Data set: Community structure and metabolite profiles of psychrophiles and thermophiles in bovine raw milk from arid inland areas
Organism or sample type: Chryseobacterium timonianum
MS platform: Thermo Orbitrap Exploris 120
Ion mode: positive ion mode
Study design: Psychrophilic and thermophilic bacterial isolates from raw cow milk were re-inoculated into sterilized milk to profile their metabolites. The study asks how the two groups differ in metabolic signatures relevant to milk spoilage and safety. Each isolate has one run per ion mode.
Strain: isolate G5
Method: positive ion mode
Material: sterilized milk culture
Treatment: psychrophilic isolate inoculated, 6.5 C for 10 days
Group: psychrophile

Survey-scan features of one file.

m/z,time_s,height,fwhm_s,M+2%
437.6030,229,6.3e4,6,-
328.2022,230,2.6e5,4,-
460.2394,230,2.3e5,2,-
459.2811,230,5.3e4,3,-
443.2133,230,4.7e4,3,-
491.7970,230,4.1e4,3,-
465.1950,230,5.3e4,2,-
111.1170,230,2.6e5,3,-
535.8231,230,4.9e4,4,-
328.8691,230,3.8e4,2,-
124.0871,231,3.7e5,4,-
328.4542,231,1.2e5,7,-
357.5512,231,1.1e5,4,-
437.2686,231,7.0e4,8,-
996.6022,231,6.6e4,3,-
339.2098,231,4.7e4,5,-
339.4608,231,3.7e4,8,-
328.7050,231,6.0e4,5,-
655.9008,231,5.6e4,5,-
358.2221,231,5.1e4,3,-
460.2556,232,2.0e5,4,-
427.5995,233,5.6e4,8,-
490.2866,233,5.3e4,4,-
124.0871,233,3.7e5,2,-
237.1701,233,1.2e5,7,-
321.2024,233,6.6e4,7,-
520.3337,233,2.8e5,3,-
640.3938,233,8.9e4,8,-
210.1105,233,6.8e4,2,-
520.8177,233,5.1e4,3,-
170.1179,233,1.6e5,3,-
188.1285,233,5.9e4,2,-
525.2891,233,3.7e4,3,-
102.0340,234,2.1e5,23,-
320.7006,234,1.6e5,8,-
503.3069,234,5.8e4,2,-
259.1521,234,1.8e5,7,-
347.5476,234,9.0e4,4,-
372.2208,234,3.5e5,3,-
504.2658,234,2.0e5,2,-
